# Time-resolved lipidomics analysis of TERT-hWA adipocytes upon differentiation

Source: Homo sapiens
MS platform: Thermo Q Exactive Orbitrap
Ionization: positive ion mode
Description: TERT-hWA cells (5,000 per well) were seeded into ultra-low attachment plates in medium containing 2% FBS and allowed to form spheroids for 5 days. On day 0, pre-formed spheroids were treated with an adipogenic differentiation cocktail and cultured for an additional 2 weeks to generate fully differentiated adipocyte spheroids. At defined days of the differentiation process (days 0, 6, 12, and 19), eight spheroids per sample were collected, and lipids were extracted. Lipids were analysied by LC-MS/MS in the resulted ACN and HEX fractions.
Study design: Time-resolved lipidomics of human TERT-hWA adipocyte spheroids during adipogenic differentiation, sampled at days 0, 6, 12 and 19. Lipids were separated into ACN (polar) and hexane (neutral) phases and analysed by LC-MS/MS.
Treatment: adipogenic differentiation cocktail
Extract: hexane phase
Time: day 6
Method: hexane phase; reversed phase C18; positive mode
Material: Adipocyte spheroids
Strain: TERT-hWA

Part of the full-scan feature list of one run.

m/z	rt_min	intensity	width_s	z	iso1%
729.5439	14.77	5.6e4	29	-	-
815.6750	14.77	4.8e4	16	-	-
400.9032	14.77	4.2e4	104	-	-
332.9995	14.77	3.7e4	59	-	-
393.2993	14.81	2.2e5	303	-	-
839.6744	14.81	1.1e5	37	1	64
800.3059	14.81	9.7e4	11	1	70
834.7191	14.81	9.6e4	54	1	67
324.2374	14.81	3.4e4	27	-	-
702.5370	14.81	3.2e4	16	-	-
645.5434	14.86	1.1e5	13	-	-
694.7194	14.86	8.4e4	16	-	-
640.5885	14.86	7.4e4	16	-	-
631.5549	14.86	7.2e4	21	-	-
860.7340	14.86	6.7e4	70	-	-
429.2614	14.86	4.1e4	89	-	-
285.2427	14.86	3.8e4	94	-	-
787.8421	14.86	3.6e4	21	-	-
865.6899	14.90	7.6e4	54	-	-
672.7778	14.90	4.4e4	225	-	-
272.9432	14.90	3.4e4	56	-	-
312.2530	14.95	4.1e4	64	-	-
739.5856	14.99	2.4e5	16	1	50
619.5281	14.99	1.7e5	16	1	40
755.5601	14.99	9.2e4	13	-	-
710.6299	15.04	6.7e4	21	-	-
866.6924	15.04	3.8e4	32	-	-
482.2883	15.04	3.7e4	56	-	-
286.2744	15.04	3.6e4	59	-	-
258.1704	15.04	3.6e4	32	-	-
670.6120	15.08	2.4e5	13	1	50
648.6301	15.08	1.9e5	13	1	46
849.5469	15.08	1.4e5	13	1	57
367.2271	15.08	1.3e5	13	-	-
772.6459	15.08	9.2e4	11	-	-
950.6671	15.08	8.5e4	11	-	-
703.5278	15.08	7.8e4	16	-	-
489.3950	15.08	7.2e4	13	-	-
563.5235	15.08	5.2e4	16	-	-
863.7536	15.08	4.6e4	37	-	-
253.1421	15.08	3.8e4	96	-	-
384.3475	15.08	3.5e4	75	-	-
280.2122	15.08	3.3e4	21	-	-
285.1312	15.12	4.1e4	112	-	-
426.8422	15.12	4.0e4	54	-	-
295.1518	15.12	3.9e4	56	-	-
316.2122	15.12	3.9e4	30	-	-
375.2146	15.12	3.8e4	48	-	-
332.0059	15.12	3.2e4	24	-	-
572.5051	15.17	2.1e5	13	1	50
593.4343	15.17	1.5e5	13	-	-
567.8922	15.17	4.0e4	166	-	-
289.1414	15.17	3.4e4	43	-	-
794.6877	15.22	4.6e4	11	-	-
371.8850	15.22	3.9e4	117	-	-
799.6432	15.26	4.9e4	13	-	-
760.6457	15.26	4.8e4	13	-	-
334.8372	15.26	4.0e4	19	-	-
278.2693	15.26	3.5e4	109	-	-
480.1588	15.26	3.4e4	27	-	-
277.2165	15.30	8.6e4	13	-	-
385.1542	15.30	3.8e4	35	-	-
783.5335	15.35	1.7e5	16	1	56
799.5074	15.35	1.3e5	13	1	52
722.6311	15.35	1.2e5	13	-	-
727.5861	15.35	9.5e4	11	-	-
256.0796	15.35	3.6e4	27	-	-
330.3006	15.35	3.4e4	29	-	-
317.1940	15.35	3.0e4	11	-	-
421.8891	15.44	4.5e4	32	-	-
253.2163	15.44	3.9e4	29	-	-
259.2056	15.44	3.3e4	19	-	-
656.5835	15.48	9.6e4	24	-	-
274.1649	15.48	4.0e4	24	-	-
644.5963	15.53	2.1e5	13	1	44
622.6145	15.53	1.8e5	13	1	41
863.7537	15.53	7.4e4	64	-	-
696.6156	15.53	6.8e4	19	-	-
701.5706	15.53	5.5e4	16	-	-
442.3029	15.53	5.5e4	158	-	-
671.6160	15.53	5.4e4	11	-	-
563.3708	15.53	3.5e4	32	-	-
324.2374	15.53	3.4e4	48	-	-
490.4015	15.57	7.3e4	16	-	-
506.4213	15.57	6.5e4	13	-	-
489.3947	15.62	1.3e5	19	-	-
826.6566	15.66	1.8e5	13	1	54
740.7651	15.66	4.0e4	11	-	-
699.7973	15.66	3.4e4	27	-	-
819.5552	15.71	1.2e5	13	-	-
768.6507	15.71	8.3e4	29	-	-
891.7851	15.71	5.2e4	51	-	-
305.2452	15.71	4.0e4	48	-	-
481.3320	15.75	1.8e5	13	1	27
789.5798	15.75	1.2e5	13	1	63
782.6660	15.75	8.8e4	11	-	-
896.7418	15.75	4.4e4	32	-	-
885.6951	15.79	8.0e4	21	-	-
892.7938	15.79	5.2e4	24	-	-
362.7593	15.79	4.2e4	48	-	-
317.3054	15.79	3.9e4	93	-	-
539.5426	15.79	3.8e4	21	-	-
845.8003	15.79	3.7e4	24	-	-
489.8768	15.79	3.7e4	29	-	-
300.2537	15.79	3.3e4	24	-	-
806.6094	15.84	1.1e5	13	-	-
843.7054	15.88	2.2e5	16	1	59
838.7510	15.88	1.6e5	13	1	56
429.2615	15.88	4.5e4	104	-	-
352.2337	15.88	3.6e4	88	-	-
286.2744	15.88	3.3e4	19	-	-
862.7505	15.93	1.3e5	67	-	-
269.0745	15.93	4.0e4	120	-	-
513.3717	15.93	3.4e4	43	-	-
271.1890	15.93	3.3e4	32	-	-
867.7058	15.97	1.6e5	67	1	74
790.6923	15.97	1.5e5	27	1	50
888.7662	15.97	8.4e4	155	-	-
893.7222	15.97	6.5e4	99	-	-
429.8439	15.97	4.5e4	43	-	-
402.3584	15.97	4.0e4	13	-	-
429.3194	16.02	5.2e4	112	-	-
820.7785	16.02	5.1e4	109	-	-
378.3583	16.02	4.0e4	35	-	-
332.8401	16.02	3.6e4	66	-	-
834.6414	16.06	1.4e5	11	1	50
855.5697	16.06	9.6e4	11	-	-
839.5956	16.06	8.6e4	11	-	-
862.6720	16.06	7.3e4	11	-	-
837.7367	16.06	4.7e4	24	-	-
285.2427	16.06	4.1e4	85	-	-
838.6938	16.10	8.0e4	13	-	-
843.6494	16.10	7.5e4	11	-	-
842.6932	16.10	5.7e4	35	-	-
257.0999	16.10	4.7e4	64	-	-
334.8373	16.10	4.5e4	37	-	-
731.5592	16.15	1.1e5	19	-	-
636.6299	16.15	5.2e4	11	-	-
311.1470	16.15	4.5e4	152	-	-
884.6201	16.19	9.5e4	11	-	-
400.2336	16.19	4.2e4	85	-	-
352.1030	16.19	4.1e4	61	-	-
664.5886	16.24	2.5e5	19	1	44
685.5178	16.24	1.6e5	19	1	37
692.6199	16.24	1.4e5	19	1	57
545.4577	16.24	7.3e4	16	-	-
684.6149	16.24	6.5e4	21	-	-
809.6067	16.24	6.0e4	27	-	-
788.6771	16.28	1.8e5	27	1	55
793.6331	16.28	1.6e5	27	1	47
293.2099	16.28	3.5e4	24	-	-
327.1419	16.33	3.8e4	11	-	-
368.2649	16.33	3.6e4	19	-	-
647.5595	16.37	2.3e5	16	1	38
757.5754	16.37	1.6e5	16	1	44
642.6043	16.37	1.0e5	16	-	-
277.2162	16.42	4.3e4	16	-	-
304.3002	16.42	3.9e4	43	-	-
869.6642	16.46	1.3e5	11	1	65
820.6522	16.46	5.3e4	37	-	-
330.3007	16.46	3.8e4	19	-	-
312.2528	16.46	3.2e4	24	-	-
864.7093	16.50	1.2e5	13	-	-
436.8584	16.50	3.7e4	29	-	-
415.2728	16.55	8.2e4	300	-	-
755.6172	16.55	7.5e4	24	-	-
776.6772	16.55	6.3e4	29	-	-
572.4360	16.55	4.0e4	35	-	-
750.6618	16.59	8.2e4	24	1	53
781.6325	16.59	5.3e4	19	-	-
835.6220	16.64	4.2e4	29	-	-
362.7594	16.64	4.1e4	29	-	-
308.2072	16.64	3.9e4	16	-	-
326.2688	16.64	3.9e4	80	-	-
381.3411	16.64	3.7e4	163	-	-
429.8440	16.64	3.5e4	24	-	-
441.2982	16.68	2.1e5	436	-	-
819.6489	16.68	9.8e4	51	-	-
735.6293	16.68	5.6e4	11	-	-
272.2224	16.68	4.8e4	184	-	-
787.8418	16.68	4.4e4	45	-	-
448.3510	16.68	3.9e4	58	-	-
334.8374	16.68	3.6e4	21	-	-
729.6013	16.73	2.4e5	16	1	52
920.3124	16.73	1.9e5	11	-	-
921.3134	16.73	1.8e5	11	1	81
283.2260	16.73	4.3e4	211	-	-
289.1414	16.73	4.3e4	59	-	-
274.1647	16.73	4.2e4	43	-	-
438.3494	16.73	3.8e4	37	-	-
352.9832	16.73	3.7e4	16	-	-
737.5740	16.77	2.4e5	13	1	43
732.6181	16.77	1.4e5	16	-	-
455.3140	16.77	5.0e4	117	-	-
513.3715	16.77	4.1e4	29	-	-
869.7208	16.81	1.3e5	46	1	47
865.7692	16.81	5.7e4	51	-	-
257.0998	16.81	4.8e4	40	-	-
285.1313	16.81	4.7e4	37	-	-
305.2456	16.81	4.1e4	40	-	-
699.7971	16.81	3.8e4	24	-	-
271.1894	16.81	3.8e4	21	-	-
845.6638	16.86	2.3e5	16	1	55
897.7530	16.86	1.1e5	21	1	59
892.7954	16.86	9.1e4	46	1	55
283.1512	16.86	4.3e4	45	-	-
840.7079	16.90	2.2e5	38	1	71
871.7346	16.90	1.2e5	19	1	57
866.7795	16.90	1.0e5	24	1	68
861.6379	16.90	1.0e5	11	-	-
296.2435	16.90	4.0e4	45	-	-
814.6930	16.95	1.2e5	48	-	-
930.6112	16.95	1.2e5	24	-	-
699.5964	16.95	1.0e5	13	-	-
946.5847	16.95	8.6e4	16	-	-
721.5785	16.95	6.8e4	13	-	-
886.7699	16.95	5.7e4	37	-	-
258.1703	16.95	3.9e4	29	-	-
420.9685	16.95	3.8e4	67	-	-
996.7464	16.99	1.9e5	13	1	72
968.7157	16.99	1.1e5	13	1	97
750.6355	16.99	1.0e5	16	-	-
890.7815	16.99	8.2e4	120	1	65
984.7350	16.99	5.8e4	11	-	-
332.3314	16.99	4.9e4	246	-	-
751.5633	17.04	4.6e4	67	-	-
895.7356	17.08	9.1e4	120	-	-
863.6350	17.08	8.6e4	16	-	-
733.6173	17.08	7.3e4	27	-	-
393.2876	17.08	5.4e4	38	-	-
460.3063	17.08	4.5e4	51	-	-
304.3002	17.08	4.3e4	32	-	-
702.5379	17.08	4.2e4	35	-	-
735.6294	17.12	2.2e5	11	1	56
924.6508	17.12	1.2e5	27	1	62
894.7432	17.12	7.7e4	11	-	-
777.8134	17.12	5.4e4	286	-	-
974.8141	17.12	4.7e4	74	-	-
672.7778	17.12	4.6e4	46	-	-
615.4883	17.12	4.5e4	284	-	-
356.3890	17.12	4.5e4	147	-	-
929.6062	17.17	1.3e5	19	-	-
887.6535	17.17	1.2e5	24	1	72
470.2463	17.17	4.1e4	59	-	-
759.5907	17.26	8.9e4	14	-	-
434.7806	17.26	5.0e4	32	-	-
455.3141	17.26	4.5e4	45	-	-
334.8373	17.26	4.3e4	27	-	-
303.2896	17.26	4.1e4	64	-	-
861.6382	17.30	6.3e4	14	-	-
896.7407	17.30	4.8e4	56	-	-
1003.6588	17.35	1.9e5	13	1	67
988.6878	17.35	5.8e4	11	-	-
439.8723	17.35	4.5e4	53	-	-
557.4461	17.35	4.1e4	155	-	-
757.6346	17.40	5.8e4	11	-	-
285.1312	17.40	4.5e4	37	-	-
908.7496	17.44	1.1e5	11	-	-
442.3029	17.44	5.9e4	56	-	-
712.6459	17.48	7.1e4	21	-	-
717.6012	17.48	6.1e4	19	-	-
388.2547	17.48	5.1e4	16	-	-
567.8926	17.48	4.4e4	99	-	-
385.7756	17.48	4.2e4	51	-	-
863.6539	17.53	2.0e5	45	1	57
567.3220	17.53	8.5e4	295	-	-
399.1785	17.53	4.3e4	43	-	-
994.3310	17.57	9.4e4	11	1	98
641.8386	17.57	8.4e4	577	-	-
1072.7407	17.57	6.0e4	21	-	-
252.2172	17.57	4.5e4	141	-	-
274.1647	17.57	4.2e4	19	-	-
825.6380	17.62	9.5e4	13	-	-
335.1748	17.62	5.7e4	380	-	-
311.1469	17.62	4.6e4	56	-	-
317.3052	17.62	3.9e4	16	-	-
308.2072	17.62	3.7e4	16	-	-
332.8403	17.62	3.5e4	19	-	-
887.6522	17.66	1.0e5	16	-	-
337.2351	17.66	5.0e4	216	-	-
319.2846	17.66	4.7e4	40	-	-
295.1518	17.66	4.1e4	27	-	-
429.8442	17.66	4.0e4	27	-	-
562.5206	17.66	4.0e4	24	-	-
302.1447	17.71	2.2e5	378	-	-
918.7556	17.71	9.1e4	24	1	58
923.7116	17.71	9.0e4	19	1	63
350.9874	17.71	8.6e4	289	-	-
385.2354	17.71	5.1e4	219	-	-
288.1807	17.71	4.1e4	11	-	-
385.1541	17.71	4.1e4	21	-	-
352.9829	17.71	3.8e4	19	-	-
778.6932	17.75	1.9e5	21	1	55
783.6485	17.75	1.8e5	21	1	46
271.0331	17.75	5.9e4	54	-	-
476.9051	17.75	4.6e4	46	-	-
293.2100	17.75	4.2e4	37	-	-
349.0604	17.80	6.8e4	359	-	-
271.1155	17.80	6.6e4	485	-	-
283.1517	17.80	5.2e4	40	-	-
820.7789	17.80	4.4e4	43	-	-
752.6774	17.84	9.9e4	24	1	56
757.6332	17.84	9.8e4	13	-	-
348.9905	17.84	8.6e4	292	-	-
384.2079	17.84	6.9e4	498	-	-
299.1469	17.84	6.6e4	357	-	-
391.1076	17.84	5.9e4	222	-	-
267.1206	17.84	4.8e4	224	-	-
316.2121	17.84	4.3e4	16	-	-
265.1422	17.84	4.0e4	40	-	-
830.7235	17.88	9.1e4	43	1	60
835.6801	17.88	7.7e4	21	1	61
394.3017	17.88	5.9e4	224	-	-
326.2689	17.88	3.9e4	13	-	-
283.1755	17.88	3.5e4	21	-	-
381.3412	17.93	4.0e4	51	-	-
541.4514	17.93	3.9e4	48	-	-
699.7975	17.97	4.0e4	27	-	-
258.1704	18.02	3.9e4	21	-	-
257.0998	18.06	5.8e4	29	-	-
300.2169	18.06	5.3e4	110	-	-
563.8220	18.06	5.0e4	324	-	-
308.2069	18.06	4.7e4	24	-	-
271.2271	18.06	4.4e4	32	-	-
860.7718	18.11	2.1e5	14	1	62
359.2407	18.11	2.0e5	451	-	-
881.6352	18.11	1.4e5	11	1	58
332.9158	18.11	6.4e4	522	-	-
253.2163	18.11	6.2e4	190	-	-
606.7876	18.11	5.3e4	351	-	-
303.2896	18.11	5.0e4	40	-	-
736.5440	18.11	4.5e4	59	-	-
874.7836	18.15	2.5e5	22	1	61
818.6591	18.15	1.7e5	16	-	-
818.7866	18.15	1.7e5	19	-	-
547.4723	18.15	1.6e5	14	-	-
276.1193	18.15	5.3e4	45	-	-
944.7690	18.15	5.3e4	29	-	-
888.7645	18.15	5.1e4	24	-	-
434.7807	18.15	4.9e4	38	-	-
322.2227	18.15	4.8e4	97	-	-
402.3583	18.15	4.3e4	24	-	-
283.1902	18.15	4.2e4	27	-	-
987.6826	18.20	1.1e5	25	1	52
762.8205	18.20	5.7e4	354	-	-
751.5621	18.20	5.4e4	54	-	-
299.2583	18.20	5.3e4	150	-	-
389.2539	18.20	5.1e4	33	-	-
859.7544	18.20	5.1e4	16	-	-
557.4456	18.20	4.6e4	35	-	-
400.2334	18.20	4.6e4	99	-	-
272.2223	18.20	4.5e4	46	-	-
400.2974	18.20	4.4e4	30	-	-
876.8011	18.24	2.5e5	19	1	55
792.7691	18.24	7.5e4	11	-	-
317.1935	18.24	5.1e4	19	-	-
862.7844	18.29	1.5e5	19	1	58
856.7385	18.29	1.3e5	25	1	64
1187.9406	18.29	6.9e4	17	1	94
375.2146	18.29	5.8e4	73	-	-
304.3000	18.29	5.0e4	46	-	-
352.2333	18.29	4.8e4	81	-	-
329.2301	18.34	5.6e4	335	-	-
429.3193	18.34	5.5e4	137	-	-
478.1787	18.34	5.0e4	351	-	-
861.6949	18.34	5.0e4	41	-	-
355.2817	18.34	4.6e4	22	-	-
293.2098	18.34	4.6e4	22	-	-
288.1806	18.34	4.6e4	49	-	-
385.7755	18.34	4.5e4	43	-	-
787.6225	18.38	2.5e5	19	1	56
626.8451	18.38	1.0e5	960	-	-
446.8882	18.38	7.6e4	725	-	-
289.1412	18.38	4.9e4	27	-	-
319.2844	18.38	4.8e4	11	-	-
462.1472	18.43	7.8e4	174	-	-
318.1912	18.43	6.4e4	471	-	-
560.5218	18.43	5.7e4	46	-	-
262.1652	18.43	5.4e4	506	-	-
311.1469	18.43	4.7e4	46	-	-
330.3005	18.43	4.6e4	46	-	-
740.6774	18.47	2.1e5	19	1	44
745.6328	18.47	1.3e5	14	-	-
882.7549	18.47	9.2e4	38	1	76
332.3314	18.47	5.2e4	78	-	-
777.8134	18.52	5.2e4	48	-	-
357.1475	18.52	4.7e4	21	-	-
278.2692	18.52	4.1e4	19	-	-
887.7116	18.56	6.4e4	19	-	-
394.3015	18.56	5.2e4	46	-	-
488.9561	18.61	4.9e4	43	-	-
987.6845	18.70	1.5e5	13	1	64
1010.7612	18.70	9.0e4	11	-	-
709.8260	18.70	7.1e4	531	-	-
536.8034	18.70	5.9e4	51	-	-
908.7704	18.74	6.5e4	24	-	-
359.8591	18.74	4.3e4	24	-	-
827.6540	18.78	2.1e5	19	1	51
951.7419	18.78	9.6e4	32	1	62
835.7566	18.78	8.1e4	49	-	-
